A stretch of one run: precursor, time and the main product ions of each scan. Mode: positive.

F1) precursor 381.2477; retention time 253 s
Mz 97.039; I 60
Mz 123.117; I 51
Mz 124.109; I 59
Mz 147.112; I 60
Mz 154.061; I 46
Mz 195.050; I 100
Mz 206.126; I 61
Mz 215.123; I 47
Mz 263.121; I 60
Mz 269.009; I 55
Mz 292.091; I 86
Mz 320.113; I 40
Mz 338.301; I 74
Mz 357.063; I 49
Mz 358.221; I 54
Mz 365.231; I 50
Mz 370.901; I 73
Mz 379.154; I 40

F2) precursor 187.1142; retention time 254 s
Mz 142.092; I 96
Mz 149.020; I 100
Mz 164.942; I 83
Mz 170.956; I 89

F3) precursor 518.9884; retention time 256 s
Mz 133.083; I 43
Mz 153.088; I 39
Mz 155.032; I 47
Mz 243.863; I 43
Mz 254.090; I 46
Mz 275.109; I 42
Mz 292.135; I 49
Mz 346.077; I 46
Mz 359.162; I 42
Mz 436.118; I 52
Mz 480.478; I 39
Mz 481.306; I 50
Mz 498.482; I 99
Mz 499.490; I 41
Mz 507.498; I 96
Mz 516.267; I 90
Mz 517.264; I 40
Mz 517.311; I 100

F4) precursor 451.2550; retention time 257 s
Mz 133.082; I 57
Mz 147.066; I 30
Mz 156.075; I 75
Mz 195.101; I 29
Mz 235.088; I 27
Mz 246.157; I 38
Mz 309.166; I 73
Mz 320.103; I 32
Mz 330.206; I 29
Mz 375.260; I 37
Mz 389.215; I 32
Mz 402.130; I 27
Mz 414.868; I 35
Mz 415.226; I 44
Mz 419.239; I 63
Mz 433.293; I 31
Mz 448.767; I 37
Mz 449.257; I 100

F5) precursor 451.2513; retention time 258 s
Mz 189.092; I 26
Mz 223.096; I 29
Mz 241.075; I 24
Mz 251.123; I 35
Mz 279.162; I 26
Mz 309.175; I 27
Mz 335.186; I 42
Mz 341.247; I 25
Mz 349.357; I 32
Mz 351.222; I 27
Mz 353.421; I 27
Mz 355.209; I 24
Mz 404.833; I 26
Mz 407.108; I 27
Mz 420.248; I 36
Mz 421.202; I 26
Mz 437.128; I 27
Mz 449.253; I 100

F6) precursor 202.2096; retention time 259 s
Mz 165.139; I 100
Mz 166.957; I 35
Mz 184.188; I 23

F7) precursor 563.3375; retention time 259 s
Mz 87.046; I 35
Mz 167.084; I 30
Mz 179.062; I 23
Mz 192.114; I 31
Mz 224.127; I 34
Mz 363.208; I 33
Mz 379.875; I 27
Mz 398.925; I 25
Mz 419.207; I 29
Mz 438.901; I 31
Mz 447.269; I 24
Mz 480.918; I 37
Mz 505.306; I 27
Mz 538.806; I 27
Mz 543.328; I 40
Mz 547.348; I 28
Mz 553.160; I 24
Mz 561.340; I 100

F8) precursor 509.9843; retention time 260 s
Mz 248.914; I 26
Mz 262.125; I 28
Mz 263.175; I 45
Mz 299.925; I 35
Mz 342.936; I 32
Mz 349.220; I 26
Mz 368.877; I 28
Mz 376.463; I 31
Mz 385.138; I 28
Mz 409.789; I 25
Mz 423.229; I 26
Mz 455.044; I 26
Mz 480.478; I 27
Mz 498.497; I 51
Mz 507.261; I 32
Mz 507.298; I 66
Mz 507.497; I 100
Mz 508.360; I 26

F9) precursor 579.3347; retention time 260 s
Mz 133.084; I 13
Mz 148.085; I 10
Mz 167.072; I 12
Mz 226.106; I 12
Mz 251.079; I 10
Mz 263.159; I 13
Mz 291.112; I 11
Mz 329.866; I 11
Mz 369.376; I 10
Mz 378.106; I 12
Mz 385.951; I 13
Mz 447.293; I 11
Mz 462.265; I 10
Mz 473.266; I 9
Mz 488.199; I 11
Mz 504.311; I 11
Mz 577.342; I 62
Mz 579.342; I 100

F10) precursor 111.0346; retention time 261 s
Mz 74.974; I 16
Mz 87.004; I 48
Mz 88.020; I 100
Mz 97.026; I 26
Mz 99.916; I 8
Mz 109.038; I 24

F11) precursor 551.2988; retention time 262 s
Mz 103.073; I 18
Mz 128.068; I 18
Mz 133.110; I 21
Mz 151.039; I 21
Mz 156.071; I 20
Mz 207.098; I 20
Mz 210.095; I 18
Mz 241.095; I 18
Mz 307.136; I 17
Mz 333.229; I 17
Mz 375.186; I 18
Mz 435.239; I 32
Mz 518.912; I 18
Mz 546.926; I 17
Mz 548.380; I 18
Mz 549.297; I 51
Mz 549.373; I 100
Mz 549.686; I 22

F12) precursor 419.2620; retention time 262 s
Mz 93.030; I 31
Mz 95.050; I 34
Mz 133.087; I 36
Mz 191.069; I 40
Mz 205.031; I 31
Mz 205.083; I 30
Mz 209.107; I 32
Mz 215.103; I 31
Mz 261.142; I 33
Mz 265.145; I 36
Mz 268.128; I 34
Mz 299.188; I 33
Mz 335.219; I 50
Mz 340.892; I 37
Mz 356.915; I 44
Mz 377.964; I 36
Mz 417.226; I 100
Mz 417.254; I 84

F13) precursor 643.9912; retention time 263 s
Mz 85.038; I 80
Mz 131.105; I 82
Mz 240.849; I 100
Mz 253.120; I 77
Mz 285.138; I 79
Mz 325.228; I 81
Mz 331.014; I 85
Mz 363.205; I 71
Mz 453.290; I 70
Mz 460.462; I 80
Mz 461.105; I 75
Mz 496.310; I 73
Mz 510.782; I 81
Mz 519.631; I 74
Mz 547.164; I 68
Mz 572.727; I 98
Mz 573.726; I 70
Mz 641.368; I 91

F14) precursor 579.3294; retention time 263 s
Mz 133.082; I 55
Mz 175.090; I 23
Mz 188.108; I 33
Mz 232.128; I 25
Mz 273.117; I 29
Mz 293.174; I 26
Mz 336.141; I 24
Mz 367.141; I 26
Mz 379.256; I 23
Mz 387.892; I 25
Mz 389.812; I 25
Mz 393.223; I 28
Mz 411.137; I 26
Mz 461.215; I 25
Mz 465.980; I 24
Mz 493.273; I 26
Mz 525.287; I 24
Mz 577.334; I 100

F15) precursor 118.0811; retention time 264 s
Mz 99.040; I 100

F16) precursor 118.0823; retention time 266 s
Mz 99.033; I 12
Mz 118.086; I 100

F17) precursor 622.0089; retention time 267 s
Mz 243.939; I 35
Mz 243.971; I 36
Mz 246.922; I 48
Mz 274.926; I 38
Mz 287.942; I 46
Mz 332.129; I 40
Mz 369.973; I 37
Mz 393.958; I 49
Mz 444.984; I 37
Mz 477.993; I 97
Mz 540.005; I 100
Mz 550.495; I 50
Mz 584.131; I 37
Mz 592.412; I 45
Mz 619.342; I 64
Mz 619.381; I 46
Mz 620.324; I 49
Mz 620.389; I 43

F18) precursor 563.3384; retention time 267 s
Mz 92.068; I 25
Mz 133.964; I 24
Mz 137.058; I 25
Mz 143.101; I 23
Mz 247.131; I 26
Mz 277.181; I 54
Mz 281.101; I 27
Mz 310.873; I 24
Mz 320.247; I 28
Mz 336.343; I 25
Mz 378.251; I 29
Mz 406.697; I 24
Mz 419.236; I 39
Mz 447.283; I 43
Mz 495.887; I 24
Mz 507.498; I 31
Mz 560.946; I 28
Mz 561.350; I 100

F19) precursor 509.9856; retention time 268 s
Mz 93.067; I 26
Mz 103.073; I 41
Mz 117.093; I 34
Mz 147.104; I 18
Mz 286.882; I 20
Mz 291.046; I 18
Mz 313.976; I 19
Mz 319.186; I 22
Mz 343.145; I 22
Mz 379.960; I 18
Mz 451.286; I 17
Mz 478.098; I 26
Mz 480.492; I 22
Mz 498.492; I 69
Mz 507.284; I 19
Mz 507.495; I 100
Mz 508.003; I 22
Mz 508.369; I 20

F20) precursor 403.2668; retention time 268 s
Mz 133.103; I 8
Mz 197.047; I 5
Mz 227.215; I 6
Mz 263.126; I 5
Mz 270.243; I 100
Mz 271.246; I 23
Mz 272.247; I 5
Mz 309.867; I 10
Mz 317.670; I 4
Mz 319.181; I 6
Mz 330.054; I 6
Mz 331.213; I 7
Mz 340.847; I 7
Mz 368.193; I 4
Mz 385.140; I 6
Mz 386.888; I 6
Mz 401.193; I 10

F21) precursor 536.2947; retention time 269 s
Mz 83.049; I 24
Mz 103.073; I 100
Mz 108.086; I 29
Mz 201.130; I 25
Mz 241.114; I 21
Mz 259.014; I 27
Mz 281.184; I 23
Mz 293.225; I 29
Mz 315.178; I 21
Mz 397.357; I 28
Mz 419.223; I 24
Mz 446.734; I 38
Mz 447.259; I 35
Mz 524.450; I 27
Mz 533.266; I 27
Mz 533.317; I 88
Mz 533.845; I 60
Mz 534.322; I 36

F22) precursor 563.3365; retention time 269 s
Mz 165.096; I 13
Mz 203.035; I 14
Mz 249.108; I 14
Mz 287.265; I 13
Mz 350.239; I 15
Mz 358.089; I 13
Mz 389.397; I 13
Mz 395.483; I 24
Mz 438.866; I 16
Mz 447.274; I 16
Mz 453.539; I 13
Mz 467.214; I 16
Mz 490.940; I 18
Mz 515.793; I 13
Mz 518.211; I 13
Mz 551.186; I 18
Mz 561.282; I 18
Mz 561.343; I 100

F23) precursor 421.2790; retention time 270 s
Mz 91.051; I 19
Mz 167.083; I 16
Mz 193.045; I 18
Mz 241.153; I 23
Mz 256.884; I 17
Mz 274.133; I 20
Mz 290.926; I 16
Mz 320.654; I 19
Mz 320.868; I 16
Mz 348.861; I 22
Mz 371.305; I 21
Mz 387.207; I 20
Mz 394.370; I 16
Mz 403.286; I 47
Mz 404.110; I 20
Mz 404.296; I 30
Mz 419.235; I 30
Mz 419.277; I 100

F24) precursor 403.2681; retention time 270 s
Mz 226.215; I 100
Mz 227.221; I 13
Mz 257.139; I 4
Mz 270.242; I 65
Mz 271.191; I 6
Mz 271.243; I 24
Mz 271.290; I 6
Mz 273.113; I 5
Mz 284.221; I 19
Mz 285.223; I 6
Mz 297.968; I 5
Mz 308.261; I 4
Mz 313.202; I 4
Mz 321.701; I 6
Mz 373.021; I 5
Mz 375.041; I 4
Mz 387.234; I 5

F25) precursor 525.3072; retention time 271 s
Mz 147.103; I 60
Mz 177.117; I 100
Mz 198.068; I 52
Mz 209.014; I 52
Mz 221.146; I 54
Mz 243.122; I 68
Mz 270.117; I 65
Mz 317.180; I 64
Mz 357.861; I 60
Mz 360.200; I 73
Mz 417.321; I 56
Mz 446.168; I 57
Mz 471.360; I 68
Mz 472.490; I 54
Mz 499.013; I 64
Mz 509.323; I 55
Mz 523.295; I 80
Mz 523.633; I 57

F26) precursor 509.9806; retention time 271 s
Mz 224.102; I 38
Mz 229.924; I 37
Mz 233.117; I 54
Mz 273.182; I 37
Mz 289.940; I 44
Mz 335.218; I 34
Mz 342.925; I 43
Mz 354.109; I 37
Mz 356.181; I 35
Mz 374.732; I 38
Mz 395.488; I 64
Mz 424.478; I 41
Mz 441.834; I 41
Mz 468.817; I 36
Mz 498.505; I 45
Mz 499.000; I 37
Mz 507.309; I 43
Mz 507.495; I 100

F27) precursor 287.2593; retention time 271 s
Mz 226.216; I 100
Mz 226.257; I 5
Mz 227.222; I 14
Mz 270.243; I 12
Mz 273.093; I 4

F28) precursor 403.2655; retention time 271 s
Mz 95.050; I 12
Mz 99.080; I 13
Mz 168.073; I 14
Mz 173.129; I 11
Mz 189.138; I 12
Mz 226.217; I 77
Mz 230.926; I 12
Mz 263.330; I 12
Mz 270.241; I 100
Mz 281.113; I 12
Mz 282.108; I 11
Mz 329.994; I 13
Mz 346.865; I 17
Mz 350.876; I 12
Mz 356.856; I 11
Mz 367.903; I 10
Mz 376.360; I 10
Mz 387.469; I 10

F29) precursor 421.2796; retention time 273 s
Mz 89.059; I 18
Mz 103.076; I 17
Mz 133.084; I 34
Mz 169.087; I 17
Mz 177.135; I 27
Mz 208.141; I 18
Mz 229.089; I 23
Mz 249.142; I 19
Mz 285.856; I 19
Mz 305.150; I 20
Mz 336.170; I 22
Mz 403.243; I 27
Mz 403.286; I 21
Mz 404.291; I 36
Mz 419.205; I 26
Mz 419.241; I 48
Mz 419.277; I 100
Mz 419.320; I 19

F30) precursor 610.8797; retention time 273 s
Mz 87.040; I 47
Mz 103.074; I 73
Mz 133.088; I 100
Mz 147.104; I 39
Mz 148.103; I 39
Mz 169.055; I 32
Mz 180.080; I 32
Mz 192.067; I 32
Mz 209.074; I 35
Mz 259.168; I 41
Mz 262.827; I 32
Mz 268.151; I 32
Mz 325.096; I 31
Mz 407.241; I 33
Mz 472.308; I 32
Mz 511.259; I 39
Mz 561.295; I 36
Mz 609.349; I 56

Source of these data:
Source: Homo sapiens
Acquired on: maXis
Preparation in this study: Skin swabbed with moist swab (50% ethanol), extracted in ethanol-water 1:1, internal standards sulfadimethoxine and sulfachloropyridazine; reverse phase C18, ESI positive, maXis QTOF.
Sample: clinical group: healthy; material: facial skin swab; extract: ethanol-water 1:1; method: C18 reverse phase, ESI positive, maXis
Project: Shiseido skin samples
Tags: skin, beauty products
